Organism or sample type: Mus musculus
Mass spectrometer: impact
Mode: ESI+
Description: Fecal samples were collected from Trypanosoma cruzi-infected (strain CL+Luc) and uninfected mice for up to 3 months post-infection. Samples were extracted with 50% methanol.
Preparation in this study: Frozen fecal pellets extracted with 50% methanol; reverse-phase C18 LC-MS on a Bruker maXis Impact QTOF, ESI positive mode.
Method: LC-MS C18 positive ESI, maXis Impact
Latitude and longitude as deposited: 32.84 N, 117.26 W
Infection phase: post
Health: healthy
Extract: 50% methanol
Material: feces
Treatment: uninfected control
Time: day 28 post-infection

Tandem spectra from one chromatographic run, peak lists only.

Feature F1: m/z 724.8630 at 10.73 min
m/z (Th)	Intensity
439.280	266
447.294	260
468.301	206
497.322	174
505.337	180
721.148	727
721.484	1000
721.820	718
722.159	281
722.489	250

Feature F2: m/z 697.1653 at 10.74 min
m/z (Th)	Intensity
117.095	686
175.136	663
366.234	635
447.294	704
677.466	812
677.794	758
678.128	644
678.458	626
678.696	1000
679.457	719

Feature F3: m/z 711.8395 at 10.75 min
m/z (Th)	Intensity
117.096	736
389.252	693
409.270	831
417.267	688
438.289	713
446.290	776
447.296	934
505.336	1000
621.418	839
709.475	763

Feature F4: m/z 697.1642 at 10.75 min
m/z (Th)	Intensity
117.096	907
380.249	795
409.272	865
419.265	1000
447.298	850
482.318	784
505.340	861
511.338	834
648.782	917
677.458	954

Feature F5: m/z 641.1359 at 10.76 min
m/z (Th)	Intensity
351.226	392
380.249	583
389.253	603
409.270	875
438.291	1000
438.793	445
447.295	840
467.312	794
496.331	606
505.337	495

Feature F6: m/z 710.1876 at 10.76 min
m/z (Th)	Intensity
117.095	347
389.251	369
446.286	408
475.316	374
563.377	446
679.456	362
706.476	563
706.811	1000
707.147	732
707.477	620

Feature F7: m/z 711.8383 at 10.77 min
m/z (Th)	Intensity
389.254	944
417.266	874
446.286	869
447.294	1000
475.309	821
504.333	983
505.335	866
563.377	837
621.418	900
679.459	932

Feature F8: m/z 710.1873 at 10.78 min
m/z (Th)	Intensity
117.095	277
389.252	255
447.296	352
505.332	253
621.419	284
679.461	266
706.473	577
706.810	1000
707.148	745
707.477	473

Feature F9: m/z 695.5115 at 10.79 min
m/z (Th)	Intensity
117.095	609
389.255	610
419.264	533
447.296	677
467.313	462
482.314	469
563.381	479
648.114	511
692.474	1000
692.806	473

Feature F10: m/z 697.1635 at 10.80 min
m/z (Th)	Intensity
419.262	577
424.274	568
438.289	613
447.295	747
453.293	1000
482.317	729
505.338	725
563.375	565
621.423	736
679.461	873

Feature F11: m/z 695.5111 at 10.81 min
m/z (Th)	Intensity
117.095	776
389.254	926
424.276	864
447.292	767
563.378	837
648.443	789
679.459	789
692.138	810
692.466	1000
692.800	783

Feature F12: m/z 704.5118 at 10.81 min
m/z (Th)	Intensity
417.266	607
446.289	640
447.289	511
648.110	989
648.443	824
648.779	714
682.133	1000
682.467	970
682.800	860
702.463	480

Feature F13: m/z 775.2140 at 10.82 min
m/z (Th)	Intensity
396.245	476
409.271	536
438.289	564
496.330	536
512.318	580
525.349	555
696.811	482
697.146	1000
697.474	482
711.475	503

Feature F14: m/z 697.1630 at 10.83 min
m/z (Th)	Intensity
117.095	708
389.253	708
409.268	703
424.273	1000
438.290	836
447.297	824
453.296	827
467.311	791
482.316	718
679.461	891

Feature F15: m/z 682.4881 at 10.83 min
m/z (Th)	Intensity
447.294	384
467.310	323
662.783	371
663.117	473
678.950	1000
679.194	443
679.457	970
680.464	601
680.717	791
680.970	776

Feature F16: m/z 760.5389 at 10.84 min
m/z (Th)	Intensity
117.095	967
388.243	665
438.288	650
505.339	644
549.362	644
648.439	765
696.801	1000
697.135	946
711.486	846
711.808	698

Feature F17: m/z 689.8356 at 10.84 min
m/z (Th)	Intensity
380.248	835
395.254	651
409.268	621
438.288	689
453.296	931
467.314	641
482.314	1000
482.817	645
511.335	723
648.441	673

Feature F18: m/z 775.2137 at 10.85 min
m/z (Th)	Intensity
117.095	469
409.267	518
438.287	575
525.351	434
696.809	1000
697.136	708
697.478	610
737.497	557
760.177	551
760.513	573

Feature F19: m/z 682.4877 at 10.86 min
m/z (Th)	Intensity
389.254	613
447.294	683
460.304	685
621.418	574
678.950	833
679.198	688
679.457	1000
680.466	857
680.724	875
680.968	957

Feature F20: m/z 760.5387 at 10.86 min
m/z (Th)	Intensity
380.246	794
403.248	911
438.286	748
519.337	763
548.354	791
697.138	783
745.504	1000
745.844	860
758.263	683
758.515	880

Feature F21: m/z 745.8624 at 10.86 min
m/z (Th)	Intensity
117.094	475
447.297	482
482.318	662
696.806	846
697.145	1000
697.475	820
726.160	743
726.480	781
742.164	514
742.516	417

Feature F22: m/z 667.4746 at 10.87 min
m/z (Th)	Intensity
117.094	233
447.293	230
467.308	240
563.376	213
648.108	928
648.445	1000
648.779	512
649.111	295
664.126	261
664.454	204

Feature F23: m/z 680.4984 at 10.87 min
m/z (Th)	Intensity
431.281	161
505.336	170
677.458	1000
677.710	819
677.793	224
677.959	818
678.210	547
678.454	537
678.701	504
678.946	327

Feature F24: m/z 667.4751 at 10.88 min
m/z (Th)	Intensity
380.248	349
389.255	408
409.273	304
438.294	349
447.292	484
505.337	406
621.418	458
648.114	1000
648.441	837
648.780	616

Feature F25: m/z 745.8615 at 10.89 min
m/z (Th)	Intensity
439.280	741
447.289	911
468.300	872
496.832	783
505.339	854
682.129	735
696.804	942
697.146	1000
697.812	655
726.491	710

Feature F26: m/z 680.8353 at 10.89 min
m/z (Th)	Intensity
505.337	258
621.414	238
677.458	912
677.708	917
677.800	347
677.963	1000
678.210	677
678.459	674
678.696	381
678.953	270

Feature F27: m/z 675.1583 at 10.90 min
m/z (Th)	Intensity
117.096	663
373.240	744
389.257	737
409.268	982
431.282	937
433.279	667
438.290	883
460.305	917
467.312	1000
489.324	900

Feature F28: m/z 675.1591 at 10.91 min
m/z (Th)	Intensity
373.243	665
380.250	1000
402.264	794
409.268	757
431.282	874
447.294	734
460.302	714
467.312	625
489.326	572
518.347	598

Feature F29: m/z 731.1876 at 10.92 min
m/z (Th)	Intensity
117.097	564
175.138	476
447.294	435
505.337	416
682.137	694
682.467	1000
682.805	539
711.479	445
711.813	481
728.502	442

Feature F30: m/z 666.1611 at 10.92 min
m/z (Th)	Intensity
389.253	467
409.271	382
438.290	445
447.294	540
467.314	409
505.337	421
621.421	408
662.785	774
663.121	1000
663.453	929

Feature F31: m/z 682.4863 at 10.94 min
m/z (Th)	Intensity
431.282	849
433.283	657
447.293	583
489.324	745
563.380	581
621.418	587
665.445	576
679.460	729
680.467	1000
680.719	969

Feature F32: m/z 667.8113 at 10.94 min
m/z (Th)	Intensity
380.246	597
389.255	909
409.270	858
438.290	885
447.293	1000
467.311	726
496.333	592
505.336	721
563.377	889
621.422	771

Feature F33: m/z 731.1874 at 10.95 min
m/z (Th)	Intensity
117.095	581
409.272	605
438.288	789
467.313	614
475.306	636
504.330	662
505.335	612
682.132	836
682.466	1000
682.809	615

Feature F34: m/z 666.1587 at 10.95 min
m/z (Th)	Intensity
389.253	760
409.269	712
438.291	732
447.295	877
467.309	702
496.333	617
505.337	762
563.377	726
621.420	751
663.122	1000

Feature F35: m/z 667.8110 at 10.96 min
m/z (Th)	Intensity
117.096	523
389.253	719
409.271	798
438.292	843
447.296	1000
467.313	623
496.336	609
505.335	684
563.378	779
621.421	873

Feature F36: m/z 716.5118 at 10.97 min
m/z (Th)	Intensity
117.095	392
667.792	695
668.126	520
696.811	413
697.146	384
713.990	434
714.234	634
714.486	1000
714.738	540
714.982	654

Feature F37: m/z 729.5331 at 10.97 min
m/z (Th)	Intensity
117.096	354
405.250	359
446.288	424
504.330	418
682.129	515
682.470	384
725.824	575
726.163	1000
726.493	928
726.829	630

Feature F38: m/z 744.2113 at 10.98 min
m/z (Th)	Intensity
447.298	269
667.794	313
679.466	281
682.465	341
737.502	284
740.498	660
740.739	314
740.833	1000
741.172	543
741.502	472

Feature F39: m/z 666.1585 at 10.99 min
m/z (Th)	Intensity
117.096	518
389.253	724
409.271	757
438.293	884
447.296	1000
467.311	816
496.333	656
505.335	832
563.378	720
621.423	918

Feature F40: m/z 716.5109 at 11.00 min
m/z (Th)	Intensity
453.300	404
667.458	419
667.793	629
668.129	524
696.814	418
713.988	759
714.237	1000
714.484	684
714.737	518
714.988	491

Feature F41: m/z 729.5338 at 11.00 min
m/z (Th)	Intensity
417.266	302
438.289	325
446.289	334
447.294	377
504.335	332
505.336	398
725.825	577
726.162	955
726.495	1000
726.831	322

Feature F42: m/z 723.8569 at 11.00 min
m/z (Th)	Intensity
388.245	170
409.270	208
446.289	166
475.312	187
667.458	747
667.795	1000
668.128	495
668.461	212
682.465	151
721.489	175

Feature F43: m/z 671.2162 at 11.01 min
m/z (Th)	Intensity
667.459	229
667.794	1000
668.128	891
668.462	386
668.797	157
669.133	49

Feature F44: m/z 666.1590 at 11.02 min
m/z (Th)	Intensity
380.250	476
389.254	823
409.270	755
438.288	772
447.296	1000
467.312	811
496.332	600
505.336	745
563.377	632
621.420	929

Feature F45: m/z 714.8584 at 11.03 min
m/z (Th)	Intensity
175.135	374
395.253	490
447.296	463
453.294	444
667.459	904
667.792	1000
668.128	646
711.489	505
711.818	623
712.154	387

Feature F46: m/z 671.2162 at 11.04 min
m/z (Th)	Intensity
667.458	232
667.792	1000
668.127	909
668.461	397
668.796	171
669.131	50

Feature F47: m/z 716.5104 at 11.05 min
m/z (Th)	Intensity
380.249	441
424.278	531
447.298	539
505.336	440
667.792	555
713.986	834
714.235	902
714.487	1000
714.740	496
714.986	505

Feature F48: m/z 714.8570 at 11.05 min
m/z (Th)	Intensity
389.252	533
438.293	521
453.295	664
467.312	563
482.317	584
511.340	516
667.459	760
667.793	1000
668.127	491
711.825	559

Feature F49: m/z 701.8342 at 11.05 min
m/z (Th)	Intensity
175.138	258
447.298	221
621.427	212
679.461	249
682.135	1000
682.469	942
682.804	350
699.230	323
699.485	410
699.732	296

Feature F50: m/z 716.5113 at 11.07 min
m/z (Th)	Intensity
117.097	471
380.250	429
424.275	472
438.291	534
453.296	450
482.320	518
713.985	523
714.240	1000
714.487	967
714.734	670

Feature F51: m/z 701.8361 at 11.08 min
m/z (Th)	Intensity
117.095	506
402.262	558
409.274	499
431.288	537
621.428	419
682.137	916
682.467	1000
682.802	448
699.234	531
699.485	403

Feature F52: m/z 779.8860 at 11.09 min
m/z (Th)	Intensity
99.085	493
409.272	490
667.464	501
701.822	527
716.157	1000
716.493	615
716.831	796
730.833	881
731.179	725
731.506	634

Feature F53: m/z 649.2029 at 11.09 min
m/z (Th)	Intensity
108.092	502
117.096	616
137.113	413
157.128	512
447.294	470
621.419	605
645.931	445
646.467	637
646.978	630
647.452	1000

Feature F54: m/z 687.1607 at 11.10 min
m/z (Th)	Intensity
117.095	72
438.292	75
667.458	791
667.793	1000
668.128	631
668.459	189
668.797	71
671.197	80
671.444	94
683.479	94

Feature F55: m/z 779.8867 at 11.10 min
m/z (Th)	Intensity
233.179	526
519.331	547
667.456	720
667.793	452
701.480	615
701.813	708
716.161	547
716.493	1000
731.168	461
764.857	471

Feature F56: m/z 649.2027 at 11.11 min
m/z (Th)	Intensity
87.049	471
89.067	423
108.089	393
117.095	485
133.089	396
475.305	550
526.340	597
645.924	488
646.968	451
647.439	1000

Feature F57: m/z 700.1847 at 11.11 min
m/z (Th)	Intensity
409.271	586
431.286	465
433.278	489
447.298	682
489.323	593
696.716	711
696.812	629
696.966	778
697.146	1000
697.483	669

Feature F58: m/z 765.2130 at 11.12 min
m/z (Th)	Intensity
175.136	360
460.299	469
701.488	417
701.815	629
716.157	726
716.494	1000
716.825	872
745.510	487
745.847	410
762.273	374

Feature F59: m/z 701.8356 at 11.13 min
m/z (Th)	Intensity
117.094	657
431.281	990
433.279	660
438.289	773
447.296	764
460.301	1000
489.323	755
505.335	692
563.376	708
621.419	845

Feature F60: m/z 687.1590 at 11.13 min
m/z (Th)	Intensity
380.251	213
389.253	252
467.312	255
525.352	230
563.378	268
667.459	967
667.790	1000
668.124	819
668.459	276
679.456	218

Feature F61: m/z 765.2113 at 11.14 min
m/z (Th)	Intensity
497.321	527
526.341	520
701.477	898
701.814	781
702.148	757
716.150	1000
716.489	789
716.823	501
717.157	527
762.268	588

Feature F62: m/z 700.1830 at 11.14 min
m/z (Th)	Intensity
438.291	415
447.295	312
489.321	281
621.414	282
679.459	290
696.713	1000
696.963	629
697.143	399
697.213	410
697.463	376

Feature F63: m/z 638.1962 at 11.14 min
m/z (Th)	Intensity
151.089	472
157.125	518
226.955	494
417.263	690
482.314	454
569.384	448
577.888	437
634.668	1000
635.181	627
635.428	955

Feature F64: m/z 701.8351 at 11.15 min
m/z (Th)	Intensity
117.094	765
402.262	599
409.269	658
431.281	1000
433.279	641
438.290	652
447.291	669
460.304	745
489.324	602
505.336	566

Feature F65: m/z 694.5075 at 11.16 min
m/z (Th)	Intensity
409.270	787
431.279	857
438.291	812
447.298	561
460.305	849
467.313	575
489.324	684
496.335	598
692.221	604
692.469	1000

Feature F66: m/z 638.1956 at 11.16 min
m/z (Th)	Intensity
133.089	550
402.260	550
403.250	577
533.343	418
540.354	539
634.916	544
635.420	1000
635.918	473
636.441	626

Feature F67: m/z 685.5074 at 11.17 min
m/z (Th)	Intensity
409.269	273
438.290	297
447.294	354
467.311	339
621.422	377
679.458	321
682.131	521
682.202	532
682.466	1000
682.804	450

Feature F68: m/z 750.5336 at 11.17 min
m/z (Th)	Intensity
117.096	330
446.291	349
504.332	287
686.802	281
687.135	409
701.481	1000
701.814	998
702.150	471
702.484	418
730.836	316

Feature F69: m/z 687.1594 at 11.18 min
m/z (Th)	Intensity
409.270	711
438.289	804
447.297	1000
467.312	887
496.335	720
525.353	646
563.378	696
621.421	717
679.462	854
685.459	805

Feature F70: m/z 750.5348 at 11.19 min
m/z (Th)	Intensity
431.277	309
475.308	300
482.314	338
563.379	288
686.805	469
687.138	510
701.475	433
701.815	1000
702.150	710
748.536	308

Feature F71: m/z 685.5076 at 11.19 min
m/z (Th)	Intensity
380.247	478
409.269	489
438.290	678
447.294	612
467.309	556
505.335	507
563.377	464
621.419	483
679.457	734
682.462	1000

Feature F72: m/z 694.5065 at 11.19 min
m/z (Th)	Intensity
373.242	648
402.263	727
431.283	723
438.289	565
460.304	764
467.310	756
518.344	676
691.967	582
692.221	634
692.472	1000

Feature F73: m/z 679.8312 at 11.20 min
m/z (Th)	Intensity
380.249	857
389.253	517
409.267	964
409.772	456
438.290	1000
447.293	639
467.314	832
496.332	761
505.335	449
525.351	453

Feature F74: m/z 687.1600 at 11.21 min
m/z (Th)	Intensity
409.267	573
438.289	574
447.293	579
467.310	589
496.331	481
505.333	485
563.376	493
621.416	523
679.458	726
685.455	1000

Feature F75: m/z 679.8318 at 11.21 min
m/z (Th)	Intensity
117.095	457
380.249	844
389.250	641
409.267	947
438.289	875
438.789	519
447.293	664
467.309	1000
496.330	640
496.834	452

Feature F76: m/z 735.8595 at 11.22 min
m/z (Th)	Intensity
132.105	325
686.802	882
687.133	840
687.474	1000
688.138	340
701.484	250
716.156	893
716.487	764
716.823	380
717.153	347

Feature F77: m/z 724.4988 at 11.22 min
m/z (Th)	Intensity
132.105	83
701.478	834
701.812	1000
702.148	761
702.484	286
702.815	166
720.822	121
721.164	128
721.494	108
721.834	77

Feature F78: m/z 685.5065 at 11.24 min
m/z (Th)	Intensity
389.254	659
409.268	681
438.289	948
438.791	675
447.294	1000
467.311	972
496.332	624
563.378	638
621.419	720
679.461	921

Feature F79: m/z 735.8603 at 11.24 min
m/z (Th)	Intensity
389.254	228
424.275	192
467.312	208
496.338	190
686.806	1000
687.139	763
687.473	560
687.807	360
716.154	240
716.489	246

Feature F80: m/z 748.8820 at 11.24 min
m/z (Th)	Intensity
475.308	442
533.347	399
686.800	555
701.478	693
701.806	730
702.155	655
745.167	769
745.507	1000
745.841	552
746.174	557

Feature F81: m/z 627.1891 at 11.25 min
m/z (Th)	Intensity
175.135	268
623.661	219
623.914	216
624.448	959
624.957	1000
625.409	333

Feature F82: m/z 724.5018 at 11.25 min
m/z (Th)	Intensity
132.106	132
701.481	906
701.814	1000
702.148	735
702.481	313
702.819	121
720.830	324
721.165	522
721.497	485
721.827	117

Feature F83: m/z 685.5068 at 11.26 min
m/z (Th)	Intensity
380.250	653
409.269	967
438.292	929
447.296	982
467.313	766
496.330	591
505.337	751
563.380	619
621.421	894
679.462	1000

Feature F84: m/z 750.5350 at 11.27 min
m/z (Th)	Intensity
409.273	513
446.287	666
504.332	783
505.335	480
533.355	572
563.379	516
621.422	499
686.810	515
687.145	1000
701.486	537

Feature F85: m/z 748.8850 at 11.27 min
m/z (Th)	Intensity
417.268	537
504.326	614
533.348	561
686.808	815
687.141	614
687.483	547
701.815	630
745.171	870
745.508	1000
745.846	771

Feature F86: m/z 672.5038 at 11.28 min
m/z (Th)	Intensity
108.090	542
117.096	583
137.112	519
166.132	451
175.137	656
233.178	513
447.303	537
505.337	846
670.449	531
670.945	1000

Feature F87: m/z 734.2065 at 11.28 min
m/z (Th)	Intensity
380.254	260
389.253	241
482.317	336
621.419	239
686.809	763
687.138	1000
687.474	646
730.828	445
731.175	423
731.496	304

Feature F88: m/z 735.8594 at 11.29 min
m/z (Th)	Intensity
424.273	349
438.290	282
447.296	283
453.299	319
496.330	295
540.361	283
686.806	722
687.138	1000
687.472	596
733.489	330

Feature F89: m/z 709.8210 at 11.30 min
m/z (Th)	Intensity
686.806	917
687.141	1000
687.475	654
687.809	307
688.142	117
706.487	116
706.823	148
707.473	110
707.717	93
707.968	86

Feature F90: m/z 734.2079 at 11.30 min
m/z (Th)	Intensity
438.293	327
482.313	333
525.358	310
540.358	338
686.803	966
687.138	1000
687.477	869
687.822	343
731.163	444
731.502	427

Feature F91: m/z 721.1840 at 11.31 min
m/z (Th)	Intensity
132.106	219
701.481	880
701.814	1000
702.145	561
702.484	339
703.485	186
718.488	174
718.732	270
718.969	254
719.481	221

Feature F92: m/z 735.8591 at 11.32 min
m/z (Th)	Intensity
409.268	563
447.296	498
453.293	794
505.334	557
686.804	780
687.139	1000
687.466	680
732.982	542
733.239	696
733.480	699

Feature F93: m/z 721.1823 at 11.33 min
m/z (Th)	Intensity
117.094	333
460.304	325
563.379	306
679.457	262
701.477	641
701.815	1000
702.149	475
718.466	311
718.722	468
719.232	257

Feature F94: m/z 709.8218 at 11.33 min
m/z (Th)	Intensity
686.801	857
687.136	1000
687.471	683
687.807	331
688.138	114
706.150	236
706.485	478
706.818	363
707.152	128
707.472	143

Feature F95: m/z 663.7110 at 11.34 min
m/z (Th)	Intensity
432.270	424
453.293	299
460.292	286
577.372	326
660.180	1000
660.406	303
660.695	836
660.935	448
661.450	507
662.138	290

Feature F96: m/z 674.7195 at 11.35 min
m/z (Th)	Intensity
117.094	842
175.135	565
389.251	638
409.268	618
438.287	869
447.289	1000
496.330	698
505.334	693
525.351	509
563.371	468

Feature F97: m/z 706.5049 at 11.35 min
m/z (Th)	Intensity
686.799	915
687.133	1000
687.471	619
687.802	220
688.142	93
702.813	89
702.969	96
703.226	254
703.473	272
703.722	115

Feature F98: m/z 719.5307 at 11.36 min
m/z (Th)	Intensity
117.095	462
175.135	422
409.265	588
438.287	516
447.290	468
467.304	474
716.149	779
716.481	1000
716.825	673
717.155	522

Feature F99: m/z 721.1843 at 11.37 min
m/z (Th)	Intensity
117.095	817
431.285	836
438.288	852
447.295	779
467.311	953
505.331	899
518.344	1000
701.468	685
718.478	951
718.723	758

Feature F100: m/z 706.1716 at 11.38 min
m/z (Th)	Intensity
686.801	987
687.134	1000
687.471	684
687.803	278
702.486	183
702.813	170
702.975	255
703.224	564
703.474	416
703.727	178

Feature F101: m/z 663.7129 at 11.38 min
m/z (Th)	Intensity
438.279	685
468.318	664
511.325	752
518.347	611
541.350	604
563.361	611
660.191	624
660.448	1000
661.398	644
661.455	899

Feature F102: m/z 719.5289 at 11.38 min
m/z (Th)	Intensity
389.252	662
431.280	696
447.297	619
467.309	626
489.323	713
496.329	822
716.155	727
716.486	1000
716.820	978
717.488	632

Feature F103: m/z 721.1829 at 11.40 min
m/z (Th)	Intensity
117.095	923
402.262	991
409.270	1000
431.280	790
433.278	790
447.296	755
460.304	792
467.314	773
489.320	879
496.333	826

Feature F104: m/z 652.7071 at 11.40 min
m/z (Th)	Intensity
99.084	386
133.091	447
403.251	642
599.403	391
649.157	498
649.433	1000
649.695	507
649.933	507
650.420	875
650.940	395

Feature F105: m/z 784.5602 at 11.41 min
m/z (Th)	Intensity
526.331	294
555.868	296
583.391	323
720.826	488
721.158	392
721.495	446
735.503	605
735.839	1000
736.176	409
736.502	402

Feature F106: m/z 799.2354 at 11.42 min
m/z (Th)	Intensity
403.249	705
438.293	717
720.832	948
721.167	653
721.495	1000
735.508	901
735.842	665
784.199	659
784.538	983
795.557	734

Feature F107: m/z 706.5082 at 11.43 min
m/z (Th)	Intensity
389.255	353
409.267	371
438.290	451
467.310	390
686.804	1000
687.143	786
687.472	525
703.225	705
703.476	781
703.723	364

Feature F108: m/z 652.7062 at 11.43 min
m/z (Th)	Intensity
405.250	408
424.776	432
468.296	442
562.881	427
570.371	495
649.179	617
649.416	1000
650.115	432
650.443	811
650.932	427

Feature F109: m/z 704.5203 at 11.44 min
m/z (Th)	Intensity
409.270	511
438.290	549
447.294	451
467.311	587
496.332	460
621.419	418
701.478	943
701.813	1000
702.146	701
702.974	712

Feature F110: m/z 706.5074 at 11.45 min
m/z (Th)	Intensity
409.268	699
438.290	663
467.309	695
496.330	734
525.349	559
621.414	531
686.799	533
703.223	704
703.472	1000
703.726	598

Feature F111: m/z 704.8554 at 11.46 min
m/z (Th)	Intensity
380.247	412
438.288	607
447.292	444
467.310	554
496.329	425
679.460	467
701.471	528
701.815	583
702.973	636
703.226	1000

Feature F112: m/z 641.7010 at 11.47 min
m/z (Th)	Intensity
172.112	631
366.237	537
460.303	662
519.327	606
526.344	925
598.911	481
638.181	1000
638.426	713
639.101	550
639.422	906

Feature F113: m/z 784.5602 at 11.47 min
m/z (Th)	Intensity
157.121	400
439.278	400
687.467	406
706.145	597
706.485	883
706.814	564
720.829	702
721.150	507
721.492	1000
769.863	585

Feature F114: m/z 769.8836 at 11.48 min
m/z (Th)	Intensity
175.134	379
438.289	412
467.809	392
562.375	403
706.153	718
706.489	785
720.831	895
721.165	1000
721.494	692
737.502	371

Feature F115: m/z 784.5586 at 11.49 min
m/z (Th)	Intensity
460.307	321
468.307	327
706.152	1000
706.487	611
706.816	541
707.162	307
720.836	403
721.160	632
721.503	422
781.530	323

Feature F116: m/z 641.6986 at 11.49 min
m/z (Th)	Intensity
389.254	744
417.773	688
447.291	720
490.320	664
606.404	632
638.179	1000
638.428	752
639.091	632
639.254	672
639.408	848

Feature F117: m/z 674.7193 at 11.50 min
m/z (Th)	Intensity
438.300	1000
447.292	521
554.383	515
671.209	626
671.425	597
672.437	456

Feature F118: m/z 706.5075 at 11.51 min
m/z (Th)	Intensity
380.248	708
389.252	669
409.268	985
438.290	1000
447.295	753
467.311	933
496.332	817
505.336	613
621.419	703
679.463	775
